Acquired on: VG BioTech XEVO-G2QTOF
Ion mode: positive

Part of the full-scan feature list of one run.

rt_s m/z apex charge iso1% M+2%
662 182.983 1.9e2 - - -
662 184.986 1.5e2 - - -
662 113.017 1.2e2 - - -
663 158.119 2.7e2 - - -
663 353.212 2.3e2 - - -
663 279.155 1.8e2 - - -
663 241.186 1.8e2 - - -
663 542.267 1.6e2 - - -
663 438.388 1.3e2 - - -
664 226.180 3.5e2 - - -
664 611.323 3.0e2 - - -
664 236.142 1.6e2 - - -
664 241.175 1.4e2 - - -
665 257.272 2.9e2 - - -
665 295.226 2.8e2 - - -
665 170.099 1.8e2 - - -
665 525.223 1.5e2 - - -
666 391.282 2.0e2 - - -
666 59.059 1.7e2 - - -
666 354.417 1.7e2 - - -
666 179.065 1.2e2 - - -
666 142.096 2.8e2 - - -
666 151.093 2.0e2 - - -
666 279.242 2.0e2 - - -
666 186.979 1.4e2 - - -
666 109.103 1.4e2 - - -
666 114.091 1.4e2 - - -
666 371.099 1.2e2 - - -
667 265.254 3.3e2 - - -
667 225.181 1.7e2 - - -
669 251.192 1.7e2 - - -
669 239.151 1.4e2 - - -
669 202.179 3.5e2 - - -
669 88.076 1.8e2 - - -
670 337.214 1.4e2 - - -
670 233.079 1.1e2 - - -
670 349.177 3.1e2 - - -
670 365.159 1.9e2 - - -
670 672.522 1.5e2 - - -
670 737.465 1.2e2 - - -
670 139.989 1.2e2 - - -
671 236.145 3.9e2 - - -
671 200.166 2.6e2 - - -
671 367.184 2.6e2 - - -
671 413.176 2.2e2 - - -
671 595.287 1.6e2 - - -
671 295.212 1.4e2 - - -
671 459.309 1.3e2 - - -
671 693.445 1.1e2 - - -
672 354.409 2.7e2 - - -
672 605.411 1.8e2 - - -
672 282.253 1.7e2 - - -
672 635.416 1.5e2 - - -
672 584.475 1.4e2 - - -
672 309.222 1.3e2 - - -
672 452.395 1.3e2 - - -
672 336.047 1.2e2 - - -
672 397.162 1.1e2 - - -
672 499.094 2.6e2 - - -
672 565.154 1.6e2 - - -
672 526.439 1.6e2 - - -
672 137.133 1.2e2 - - -
673 198.148 3.1e2 - - -
673 112.085 2.8e2 - - -
673 391.279 2.0e2 - - -
673 413.182 1.6e2 - - -
673 564.410 1.2e2 - - -
673 723.465 1.2e2 - - -
673 199.179 1.1e2 - - -
674 254.158 2.3e2 - - -
674 473.312 1.9e2 - - -
674 561.384 1.4e2 - - -
674 565.145 3.1e2 1 35 -
674 189.962 1.9e2 - - -
674 158.156 1.5e2 - - -
674 347.180 1.4e2 - - -
675 245.119 3.0e2 - - -
675 102.091 1.5e2 - - -
675 429.302 1.3e2 - - -
677 565.166 1.3e2 - - -
677 202.177 3.7e2 - - -
677 251.187 2.3e2 - - -
677 365.167 2.2e2 - - -
677 102.075 2.1e2 - - -
677 149.026 1.4e2 - - -
678 251.182 1.7e2 - - -
679 283.265 2.3e2 - - -
679 182.190 2.2e2 - - -
679 415.285 1.3e2 - - -
679 381.164 1.5e2 - - -
679 479.277 1.3e2 - - -
680 335.201 3.5e2 - - -
680 279.237 1.7e2 - - -
680 239.235 1.6e2 - - -
680 369.179 1.3e2 - - -
680 139.989 1.2e2 - - -
681 207.161 3.2e2 - - -
681 565.154 2.8e2 - - -
681 351.191 2.6e2 - - -
681 297.237 1.4e2 - - -
681 381.178 1.2e2 - - -
681 335.195 3.6e2 - - -
681 142.097 2.1e2 - - -
681 130.121 2.0e2 - - -
681 86.079 1.4e2 - - -
681 409.169 1.1e2 - - -
682 112.088 2.9e2 - - -
682 413.178 1.6e2 - - -
682 282.275 1.2e2 - - -
682 415.185 1.2e2 - - -
682 321.215 1.3e2 - - -
684 645.251 3.4e2 - - -
684 606.291 3.4e2 - - -
684 565.136 2.0e2 - - -
684 237.145 1.7e2 - - -
684 279.093 1.7e2 - - -
684 633.116 1.3e2 - - -
685 289.137 3.1e2 - - -
685 184.984 2.5e2 - - -
685 465.335 2.2e2 - - -
685 231.099 1.9e2 - - -
685 354.405 1.8e2 - - -
686 281.251 1.3e2 - - -
687 365.174 2.8e2 - - -
687 143.124 2.0e2 - - -
687 129.065 1.2e2 - - -
688 251.185 2.3e2 - - -
688 200.159 2.3e2 - - -
688 103.954 1.6e2 - - -
688 425.153 1.3e2 - - -
688 556.331 1.4e2 - - -
689 523.852 3.3e2 2 82 -
689 479.828 2.9e2 - - -
689 233.083 2.6e2 - - -
689 471.311 2.1e2 - - -
689 534.832 1.7e2 - - -
689 347.184 1.5e2 - - -
690 409.275 2.9e2 - - -
690 876.656 1.7e2 - - -
691 479.818 2.0e2 - - -
691 744.580 2.0e2 - - -
691 556.828 1.5e2 - - -
691 535.311 1.5e2 - - -
691 158.120 1.4e2 - - -
693 124.085 3.5e2 - - -
693 468.272 3.0e2 - - -
693 240.161 2.7e2 - - -
693 899.592 2.3e2 - - -
693 832.645 1.5e2 - - -
693 281.247 1.3e2 - - -
694 367.189 3.3e2 - - -
694 552.478 1.9e2 - - -
694 279.092 1.9e2 - - -
694 723.466 1.7e2 - - -
695 700.557 2.7e2 - - -
695 612.512 2.4e2 - - -
695 788.611 2.3e2 - - -
695 546.393 2.2e2 - - -
695 679.478 1.4e2 - - -
695 526.314 1.3e2 - - -
695 273.110 1.2e2 - - -
695 513.291 1.6e2 - - -
695 207.156 1.6e2 - - -
695 832.627 1.6e2 - - -
695 469.270 1.3e2 - - -
696 502.356 3.7e2 - - -
696 233.074 2.4e2 - - -
696 855.564 2.4e2 - - -
696 523.859 1.4e2 - - -
697 898.578 1.8e2 - - -
697 459.330 1.5e2 - - -
697 723.483 1.4e2 - - -
697 422.301 1.8e2 - - -
697 535.316 1.7e2 - - -
697 102.074 1.4e2 - - -
697 590.389 1.4e2 - - -
697 139.918 1.2e2 - - -
698 565.152 2.4e2 - - -
698 419.375 1.4e2 - - -
698 254.153 3.6e2 - - -
698 347.182 3.0e2 - - -
698 679.450 1.4e2 - - -
699 365.167 3.7e2 - - -
699 158.116 3.4e2 - - -
701 381.171 2.5e2 - - -
701 765.537 1.3e2 - - -
701 457.339 2.5e2 - - -
701 142.096 1.2e2 - - -
702 191.965 1.7e2 - - -
702 395.141 1.2e2 - - -
702 573.384 1.2e2 - - -
702 353.209 2.9e2 - - -
702 363.161 2.8e2 - - -
702 525.232 2.2e2 - - -
702 413.307 1.9e2 1 39 -
702 425.153 1.6e2 - - -
702 207.161 1.5e2 - - -
702 132.138 1.1e2 - - -
703 231.099 2.3e2 - - -
703 420.320 2.0e2 - - -
703 309.147 1.6e2 - - -
703 267.266 1.3e2 - - -
703 385.205 1.2e2 - - -
703 349.189 3.0e2 - - -
703 226.185 2.3e2 - - -
703 158.121 2.1e2 - - -
703 226.172 1.8e2 - - -
703 409.157 1.5e2 - - -
704 354.409 3.6e2 - - -
704 367.181 3.4e2 - - -
704 509.332 2.5e2 - - -
704 187.127 1.6e2 - - -
704 184.989 1.4e2 - - -
704 124.084 3.8e2 - - -
704 458.269 2.9e2 - - -
704 112.087 2.8e2 - - -
704 637.398 2.7e2 - - -
704 429.239 2.5e2 - - -
704 254.151 2.5e2 - - -
704 275.125 2.3e2 - - -
704 122.924 1.9e2 - - -
704 347.175 1.7e2 - - -
704 279.094 1.5e2 - - -
705 399.190 2.2e2 - - -
705 200.166 2.2e2 - - -
705 139.915 1.8e2 - - -
705 191.958 1.5e2 - - -
705 383.182 1.4e2 - - -
705 637.418 2.7e2 - - -
705 897.593 1.6e2 - - -
705 103.130 1.2e2 - - -
706 226.178 2.6e2 - - -
706 415.186 1.8e2 - - -
706 235.182 1.8e2 - - -
706 100.074 1.8e2 - - -
706 149.022 1.7e2 - - -
706 233.081 1.7e2 - - -
706 369.196 1.3e2 - - -
706 275.131 1.1e2 - - -
707 178.948 1.2e2 - - -
707 336.207 1.2e2 - - -
707 638.415 2.4e2 - - -
707 246.114 1.2e2 - - -
709 170.095 2.6e2 - - -
709 254.156 2.1e2 - - -
709 525.221 1.8e2 - - -
709 422.302 1.4e2 - - -
709 353.209 2.9e2 - - -
710 349.179 3.9e2 1 14 -
710 112.084 2.1e2 - - -
711 363.155 2.6e2 - - -
711 146.979 3.8e2 - - -
711 240.162 2.5e2 - - -
711 254.153 2.5e2 - - -
711 337.217 2.2e2 - - -
711 279.095 1.5e2 - - -
712 367.195 2.9e2 - - -
712 236.146 1.9e2 - - -
712 184.983 1.8e2 - - -
712 813.517 1.2e2 - - -
712 266.152 2.6e2 - - -
712 515.852 2.1e2 - - -
712 345.034 1.3e2 - - -
713 226.178 2.9e2 - - -
713 537.866 2.0e2 - - -
713 969.619 1.8e2 - - -
713 234.962 3.2e2 - - -
713 570.348 3.2e2 - - -
713 399.202 2.4e2 - - -
714 504.806 3.2e2 - - -
714 1013.669 3.0e2 - - -
714 121.066 1.7e2 - - -
714 112.018 1.6e2 - - -
714 571.367 1.5e2 - - -
714 273.111 1.4e2 - - -
714 926.622 3.7e2 1 40 -
714 146.981 3.3e2 - - -
714 235.182 1.5e2 - - -
715 504.814 3.5e2 - - -
715 367.182 2.7e2 - - -
715 289.149 2.4e2 - - -
715 570.848 2.0e2 - - -
715 970.633 2.0e2 1 49 -
715 337.219 1.4e2 - - -
715 1014.697 1.3e2 - - -
715 1057.706 1.1e2 - - -
715 321.145 1.1e2 - - -
715 860.669 1.1e2 - - -
717 482.288 3.5e2 - - -
717 504.293 3.3e2 - - -
717 493.844 3.2e2 - - -
717 482.799 1.6e2 - - -
717 88.076 1.3e2 - - -
717 527.816 1.2e2 - - -
717 383.169 1.2e2 - - -
718 171.147 3.1e2 - - -
718 124.090 2.6e2 - - -
718 187.129 2.1e2 - - -
718 231.094 1.8e2 - - -
718 816.639 1.6e2 - - -
718 129.062 1.3e2 - - -
718 365.167 2.7e2 - - -
718 881.625 2.5e2 - - -
718 369.194 2.3e2 - - -
718 570.339 1.9e2 - - -
718 839.583 1.9e2 - - -
718 136.024 1.4e2 - - -
718 794.564 1.3e2 - - -
718 425.163 1.2e2 - - -
719 353.202 3.3e2 - - -
719 684.557 2.3e2 - - -
719 794.535 2.0e2 - - -
719 369.208 1.7e2 - - -
719 381.162 1.7e2 - - -
719 883.614 1.5e2 - - -
719 493.835 1.5e2 - - -
719 592.366 1.4e2 - - -
719 233.085 1.2e2 - - -
719 617.451 3.8e2 - - -
719 926.633 2.6e2 1 25 -
719 363.150 2.5e2 - - -
719 428.999 1.7e2 - - -
719 143.119 1.7e2 - - -
719 337.205 1.7e2 - - -
719 751.517 1.4e2 - - -
719 279.092 1.3e2 - - -
719 515.853 2.0e2 2 55 -
719 399.185 1.7e2 - - -
719 129.066 1.7e2 - - -
719 596.503 1.5e2 - - -
719 226.173 1.5e2 - - -
720 367.187 3.8e2 - - -
720 573.422 3.5e2 - - -
720 136.020 2.4e2 - - -
720 240.160 2.1e2 - - -
720 565.140 1.8e2 - - -
720 504.799 1.7e2 - - -
720 202.183 1.7e2 - - -
720 882.579 1.6e2 - - -
720 413.179 1.4e2 - - -
720 139.916 1.3e2 - - -
721 838.575 3.7e2 1 48 -
721 158.116 3.4e2 - - -
721 485.365 2.1e2 - - -
721 640.531 2.8e2 - - -
721 749.539 2.5e2 - - -
721 354.404 1.8e2 - - -
721 728.593 1.4e2 - - -
721 102.089 1.2e2 - - -
721 129.111 1.2e2 - - -
722 750.523 3.0e2 - - -
722 275.125 1.9e2 - - -
722 383.187 1.2e2 - - -
722 617.433 3.6e2 - - -
722 529.391 3.5e2 - - -
722 235.178 2.4e2 - - -
722 794.539 1.8e2 - - -
722 662.464 1.7e2 - - -
723 413.169 2.0e2 - - -
723 565.146 1.6e2 - - -
723 368.193 1.1e2 - - -
723 441.265 1.1e2 - - -
723 574.420 1.3e2 - - -
724 353.205 2.9e2 - - -
724 111.020 2.5e2 - - -
724 281.298 1.3e2 - - -
725 200.163 2.6e2 - - -
725 112.089 2.1e2 - - -
725 191.959 1.8e2 - - -
725 184.981 1.6e2 - - -
726 139.913 1.9e2 - - -
726 363.166 1.5e2 - - -
726 142.097 1.5e2 - - -
727 231.100 2.5e2 - - -
727 472.443 1.7e2 - - -
727 235.134 1.2e2 - - -
727 226.180 2.7e2 - - -
727 185.121 1.9e2 - - -
728 233.077 2.4e2 - - -
728 251.184 2.0e2 - - -
728 379.151 2.0e2 - - -
728 202.178 1.8e2 - - -
729 428.384 1.8e2 - - -
730 338.345 3.1e2 - - -
730 170.095 2.0e2 - - -
730 198.148 1.2e2 - - -
730 212.131 1.2e2 - - -
730 232.811 1.2e2 - - -
730 122.927 1.2e2 - - -
730 467.321 1.2e2 - - -
731 254.155 3.0e2 - - -
731 112.020 1.4e2 - - -
732 187.128 2.1e2 - - -
732 277.103 1.3e2 - - -
732 182.193 1.2e2 - - -
733 363.156 3.3e2 - - -
733 158.119 2.2e2 - - -
733 153.144 2.0e2 - - -
733 102.075 1.8e2 - - -
733 413.174 1.7e2 - - -
